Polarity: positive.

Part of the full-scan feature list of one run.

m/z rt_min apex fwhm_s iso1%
114.960 0.49 3.6e1 8 -
154.963 0.54 3.0e1 9 -
137.963 0.58 2.7e1 14 -
184.984 0.61 1.2e2 28 -
214.914 0.73 8.2e2 4 -
458.852 0.73 6.9e2 5 26
198.937 0.73 6.7e2 5 -
110.004 0.73 6.6e2 5 -
474.830 0.73 4.1e2 4 -
125.985 0.73 3.9e2 5 -
344.873 0.73 3.7e2 5 -
442.875 0.73 3.6e2 5 32
328.896 0.73 3.2e2 5 -
588.809 0.73 2.8e2 4 -
182.962 0.73 2.5e2 5 -
111.011 0.73 2.0e2 5 -
112.007 0.73 1.9e2 5 -
223.989 0.73 1.7e2 7 -
200.939 0.73 1.5e2 4 -
573.835 0.73 1.3e2 4 -
312.918 0.73 9.0e1 5 -
557.854 0.73 8.6e1 3 -
128.020 0.73 8.1e1 5 -
330.894 0.73 7.4e1 5 -
151.035 0.73 7.0e1 4 -
114.989 0.73 6.3e1 5 -
112.112 0.73 5.6e1 7 -
130.966 0.73 5.0e1 4 -
531.824 0.73 4.2e1 4 -
146.162 0.75 4.6e2 8 -
139.914 0.83 5.4e2 3 -
213.073 0.83 5.2e2 4 -
131.128 0.83 3.6e2 5 -
147.074 0.87 5.0e2 10 -
219.025 0.88 2.0e2 5 -
381.076 0.88 1.6e2 8 -
113.000 0.88 1.0e2 5 -
236.018 0.92 4.1e2 3 -
372.925 0.92 1.6e2 4 -
399.142 0.92 3.2e1 13 -
196.062 0.94 3.7e2 4 -
271.976 0.94 1.9e2 4 -
234.019 0.95 6.2e2 5 -
256.079 0.95 5.0e2 3 -
124.038 0.95 3.1e2 3 -
337.087 0.95 2.2e2 3 -
264.022 0.95 2.2e2 6 -
265.017 0.95 2.1e2 6 -
249.034 0.95 1.3e2 7 -
148.062 0.95 1.0e2 26 -
304.149 0.95 3.5e1 7 -
106.049 0.95 2.7e1 35 -
130.048 0.97 3.5e2 31 -
171.019 0.97 4.7e1 14 -
133.059 0.97 3.8e1 11 -
174.892 0.99 6.1e1 17 -
245.002 1.02 3.8e1 9 -
146.167 1.02 2.9e1 11 -
133.060 1.14 2.9e1 31 -
176.117 1.19 4.7e1 14 -
212.851 1.19 3.3e1 4 -
131.131 1.22 2.8e1 16 -
233.040 1.24 4.3e2 6 -
250.011 1.24 1.6e2 5 -
136.061 1.24 1.1e2 4 -
445.079 1.24 4.5e1 7 -
348.981 1.24 3.2e1 10 -
279.031 1.24 3.0e1 12 -
304.148 1.24 2.9e1 23 -
250.015 1.26 2.0e2 8 -
118.085 1.26 1.8e2 5 -
212.058 1.26 9.3e1 3 -
299.005 1.26 3.8e1 5 -
145.049 1.26 3.7e1 7 -
294.029 1.26 2.7e1 9 -
124.039 1.28 1.7e2 4 -
162.074 1.28 1.6e2 6 -
337.088 1.28 1.0e2 6 -
277.030 1.29 1.9e2 19 -
308.090 1.29 8.1e1 5 -
297.080 1.39 2.8e1 12 -
150.057 1.41 1.2e2 5 -
133.031 1.41 7.2e1 4 -
184.988 1.43 3.6e1 11 -
330.115 1.43 2.8e1 8 -
159.970 1.43 2.8e1 7 -
148.059 1.45 2.9e1 10 -
451.043 1.46 4.7e1 6 -
143.959 1.56 1.5e2 26 -
101.965 1.56 4.7e1 23 -
158.963 1.58 2.9e1 15 -
184.985 1.60 6.5e1 26 -
406.141 1.63 7.5e1 5 -
301.980 1.68 1.8e2 7 -
256.976 1.68 1.3e2 10 -
231.975 1.68 1.1e2 9 -
303.975 1.68 8.2e1 9 -
317.006 1.68 7.4e1 5 -
414.976 1.68 5.6e1 6 -
344.986 1.68 4.2e1 10 -
392.009 1.68 3.8e1 5 -
229.974 1.68 3.8e1 8 -
411.007 1.68 2.7e1 7 -
130.047 1.70 4.9e2 9 9
315.010 1.70 1.9e2 5 -
213.962 1.70 1.8e2 8 9
254.990 1.70 1.6e2 9 17
228.966 1.70 4.5e1 10 -
256.122 1.72 5.3e1 10 -
502.113 1.73 1.0e2 5 -
186.981 1.73 2.7e1 7 -
270.094 1.79 1.7e2 4 -
145.954 1.79 7.4e1 140 -
124.038 1.79 6.3e1 4 -
140.995 1.79 5.0e1 28 -
173.138 1.80 1.4e2 6 -
333.136 1.80 1.1e2 3 -
113.033 1.82 6.2e2 4 -
233.970 1.82 4.5e1 6 -
297.082 1.82 3.2e1 14 -
132.048 1.84 1.6e2 4 -
669.076 1.85 2.2e2 4 -
666.067 1.85 1.4e2 5 47
671.076 1.85 1.1e2 6 -
739.032 1.85 1.0e2 4 -
613.156 1.87 6.7e3 4 18
307.577 1.87 9.0e2 5 14
308.079 1.87 6.1e2 4 20
484.113 1.87 5.2e2 4 21
182.079 1.87 4.1e2 4 -
130.049 1.87 1.9e2 5 -
538.122 1.87 1.6e2 4 -
165.053 1.87 1.5e2 4 -
298.562 1.87 1.2e2 3 -
564.148 1.87 1.0e2 3 -
335.035 1.87 8.9e1 6 -
743.039 1.87 6.8e1 6 -
299.070 1.87 4.2e1 7 -
516.087 1.89 2.6e2 3 -
275.015 1.89 1.1e2 5 -
241.153 1.89 4.1e1 18 -
159.026 1.90 4.2e1 4 -
219.048 1.90 2.9e1 15 -
136.061 1.97 3.5e2 4 -
121.063 1.97 2.1e2 4 -
132.098 2.02 4.9e2 3 -
133.106 2.02 6.0e1 3 -
158.963 2.02 3.7e1 8 -
392.108 2.06 5.6e1 6 -
140.033 2.07 6.0e1 6 -
180.089 2.16 1.7e2 3 -
150.054 2.21 2.2e2 4 -
140.994 2.21 5.6e1 51 -
182.082 2.21 4.6e1 4 -
323.061 2.26 2.9e2 5 32
117.960 2.28 5.0e1 24 -
103.059 2.28 4.6e1 7 -
538.124 2.30 8.0e2 4 -
540.127 2.30 1.2e2 3 -
141.959 2.31 4.2e1 24 -
138.979 2.31 3.0e1 11 -
174.018 2.36 4.0e2 4 -
129.035 2.36 2.8e2 4 -
101.041 2.36 1.9e2 4 -
147.068 2.36 1.9e2 4 -
247.988 2.36 1.5e2 4 -
290.986 2.36 1.4e2 3 -
184.020 2.36 1.3e2 4 -
148.060 2.36 1.1e2 3 -
258.998 2.36 4.8e1 7 -
180.020 2.36 4.6e1 5 -
132.010 2.36 4.4e1 4 -
122.006 2.36 3.2e1 4 -
146.060 2.38 6.3e2 6 -
209.044 2.38 1.3e2 3 -
226.069 2.40 4.8e2 5 -
210.073 2.40 3.9e2 3 -
508.146 2.40 4.0e1 9 -
186.980 2.41 3.3e1 8 -
139.987 2.45 3.0e1 20 -
184.985 2.50 6.3e1 58 -
120.077 2.53 6.4e2 3 -
158.079 2.62 5.4e1 6 -
158.961 2.70 6.1e1 49 -
125.022 2.72 2.4e2 3 -
139.990 2.72 3.2e1 23 -
275.015 2.75 1.2e2 3 -
159.028 2.75 7.1e1 8 -
330.994 2.75 7.0e1 6 -
132.993 2.75 5.7e1 3 -
219.048 2.82 3.7e2 4 -
264.984 2.82 1.1e2 4 -
254.085 2.82 8.5e1 6 -
140.993 2.82 3.6e1 5 -
167.505 2.82 2.8e1 3 -
339.052 2.86 2.5e2 7 -
186.954 2.87 3.7e1 8 -
113.964 2.92 2.9e1 57 -
117.960 2.94 6.1e1 38 -
140.953 2.94 3.6e1 22 -
157.975 2.96 7.9e1 3 -
298.095 3.01 2.6e2 3 -
140.992 3.01 5.1e1 8 -
485.117 3.04 4.4e2 4 -
160.078 3.06 2.7e2 4 -
138.979 3.06 4.9e1 35 -
392.144 3.08 2.7e2 3 -
191.034 3.11 6.5e1 3 -
140.995 3.13 4.8e1 5 -
114.056 3.13 2.8e1 4 -
140.953 3.16 3.2e1 10 -
188.068 3.18 4.4e2 3 -
205.094 3.18 3.4e2 6 -
139.986 3.18 5.1e1 40 -
390.999 3.18 2.8e1 4 -
140.992 3.20 4.8e1 5 -
307.076 3.23 3.7e1 9 -
163.075 3.25 1.8e2 3 -
445.062 3.25 1.6e2 3 -
186.965 3.26 5.7e1 10 -
117.960 3.28 6.5e1 66 14
176.971 3.32 5.5e1 4 -
133.977 3.35 3.1e1 44 -
101.009 3.35 2.7e1 79 -
138.053 3.37 8.1e1 3 -
140.951 3.38 3.1e1 12 -
504.984 3.40 1.9e2 5 -
489.050 3.40 5.8e1 4 -
186.966 3.45 4.9e1 10 -
207.065 3.50 5.8e1 4 -
141.959 3.50 4.4e1 47 -
279.131 3.52 3.5e2 4 -
369.113 3.52 1.0e2 6 -
423.076 3.52 6.3e1 4 -
277.164 3.55 3.3e2 4 -
184.985 3.60 5.7e1 47 -
140.951 3.60 4.4e1 43 -
154.967 3.62 3.8e1 78 -
369.115 3.66 1.9e2 3 -
251.969 3.66 6.7e1 5 -
138.978 3.66 5.1e1 23 -
132.047 3.67 1.2e2 4 -
498.978 3.67 5.1e1 6 -
440.146 3.71 1.8e2 4 -
1137.278 3.71 2.9e1 4 -
741.223 3.72 4.8e3 4 28
433.110 3.72 5.1e2 5 -
797.138 3.72 1.2e2 3 -
322.991 3.72 4.4e1 5 -
364.020 3.72 3.3e1 4 -
139.989 3.74 3.3e1 19 -
225.075 3.79 4.4e2 6 -
208.069 3.81 2.0e2 5 -
386.118 3.81 1.9e2 4 -
489.054 3.81 1.8e2 4 -
176.969 3.81 1.5e2 5 -
425.086 3.81 1.4e2 6 -
482.047 3.81 8.1e1 4 -
827.168 3.81 7.9e1 5 -
443.049 3.81 6.2e1 4 -
487.047 3.81 4.9e1 7 -
207.061 3.83 7.6e2 7 -
141.956 3.84 3.2e1 14 -
377.142 3.86 4.6e2 4 21
174.094 3.88 7.5e1 3 -
160.074 3.91 5.8e2 3 -
399.119 3.91 5.7e2 3 24
207.063 3.94 4.5e2 5 15
225.074 3.94 2.6e2 4 -
386.115 3.94 7.8e1 4 -
236.994 3.94 5.6e1 9 -
626.210 3.94 5.0e1 4 -
339.050 3.94 3.1e1 7 -
176.968 3.98 5.9e1 6 -
145.953 4.03 6.1e1 24 -
141.960 4.05 4.7e1 20 -
138.978 4.06 5.2e1 14 -
757.214 4.08 7.8e1 5 -
141.957 4.10 3.8e1 11 -
154.967 4.10 3.6e1 68 -
1343.347 4.13 1.6e2 3 56
527.013 4.13 4.9e1 4 -
172.094 4.15 3.6e2 4 -
178.035 4.15 2.8e2 5 -
210.060 4.15 2.6e2 4 -
114.037 4.15 8.0e1 4 -
146.064 4.17 4.1e1 7 -
111.019 4.17 3.3e1 6 -
139.989 4.18 9.3e1 7 -
166.017 4.20 2.2e2 5 -
679.133 4.20 1.5e2 5 -
308.941 4.20 1.3e2 4 -
104.052 4.20 1.3e2 4 -
130.983 4.20 8.1e1 4 -
106.042 4.20 6.7e1 4 -
131.982 4.20 4.0e1 5 -
662.092 4.22 8.4e1 8 -
165.022 4.22 7.9e1 6 -
696.100 4.22 7.5e1 8 -
235.176 4.23 7.9e2 5 22
160.076 4.23 5.4e1 6 -
520.179 4.23 4.9e1 6 -
680.104 4.23 4.1e1 8 -
623.112 4.23 3.9e1 4 -
595.160 4.25 2.1e3 4 30
275.053 4.25 2.2e2 6 -
379.051 4.25 2.0e2 4 -
517.130 4.25 1.6e2 7 -
701.172 4.25 1.3e2 3 -
127.039 4.25 1.0e2 5 -
231.048 4.25 1.0e2 5 -
742.218 4.25 1.0e2 7 -
552.113 4.25 7.5e1 3 -
391.064 4.25 6.4e1 6 -
781.103 4.27 1.1e2 8 -
383.112 4.27 9.7e1 4 -
783.114 4.27 7.2e1 4 -
353.000 4.27 3.1e1 10 -
563.127 4.27 2.9e1 12 -
481.312 4.29 6.2e1 4 -
443.295 4.32 1.8e2 3 -
115.964 4.35 1.7e2 40 -
741.228 4.35 4.2e1 4 -
664.222 4.40 7.4e1 5 -
140.952 4.40 4.6e1 38 -
117.960 4.42 7.6e1 39 -
692.185 4.42 5.3e1 4 -
141.959 4.42 4.3e1 21 -
137.964 4.42 3.6e1 19 -
101.507 4.42 3.5e1 38 -
186.957 4.46 3.5e1 12 -
145.953 4.49 5.8e1 36 -
100.012 4.49 4.8e1 42 -
113.964 4.49 3.7e1 40 -
158.961 4.51 7.9e1 124 -
138.979 4.51 4.9e1 45 -
101.009 4.51 3.3e1 26 -
207.137 4.52 1.6e2 5 -
225.147 4.52 7.8e1 7 -
331.114 4.52 5.7e1 4 -
189.126 4.52 3.4e1 4 -
176.969 4.52 2.9e1 7 -
383.114 4.54 1.0e2 6 -
141.956 4.54 4.2e1 30 -
125.964 4.54 2.9e1 14 -
579.166 4.59 2.6e3 5 31
433.109 4.59 7.7e2 4 -
678.119 4.59 7.1e1 8 -
111.018 4.61 4.8e1 5 -
140.992 4.63 4.9e1 29 -
387.194 4.63 3.2e1 6 -
137.964 4.63 3.0e1 15 -
191.110 4.64 4.1e1 8 -
219.101 4.66 6.9e1 3 -
133.974 4.66 3.7e1 45 -
975.237 4.68 1.2e2 10 59
677.129 4.69 5.4e1 9 -
517.130 4.71 4.0e2 4 -
383.110 4.71 3.2e2 4 26
275.052 4.71 1.2e2 5 -
368.031 4.71 1.2e2 4 -
391.063 4.71 1.1e2 5 -
374.142 4.71 1.0e2 5 -
324.971 4.71 9.6e1 4 -
736.061 4.71 7.0e1 6 -
546.124 4.71 6.2e1 5 -
769.093 4.71 4.2e1 6 -
401.124 4.71 3.3e1 5 -
774.071 4.71 2.9e1 7 -
679.147 4.73 1.1e2 8 -
188.109 4.76 2.8e2 3 -
100.507 4.78 1.8e2 39 -
355.116 4.78 1.1e2 7 -
415.134 4.78 5.3e1 11 -
207.063 4.81 3.0e2 3 -
130.064 4.81 2.0e2 7 -
325.105 4.81 2.9e1 7 -
429.116 4.83 8.5e1 5 -
771.084 4.86 5.2e1 7 -
707.138 4.86 3.6e1 10 -
1077.164 4.88 2.6e3 4 45
647.120 4.88 1.6e3 4 31
1417.247 4.88 1.3e3 4 -
1419.244 4.88 7.2e2 4 55
323.072 4.88 7.2e2 4 -
1075.159 4.88 6.6e2 4 65
208.071 4.88 6.5e2 7 -
340.074 4.88 6.4e2 7 -
1415.240 4.88 5.4e2 4 72
698.191 4.88 4.0e2 4 34
679.147 4.88 3.8e2 4 54
175.037 4.88 3.3e2 5 15
225.075 4.88 3.1e2 4 -
527.099 4.88 3.0e2 7 -
517.134 4.88 2.6e2 4 -
1070.160 4.88 2.5e2 4 70
1074.159 4.88 1.9e2 5 -
682.164 4.88 1.7e2 7 -
545.123 4.88 1.5e2 8 -
633.102 4.88 1.3e2 6 -
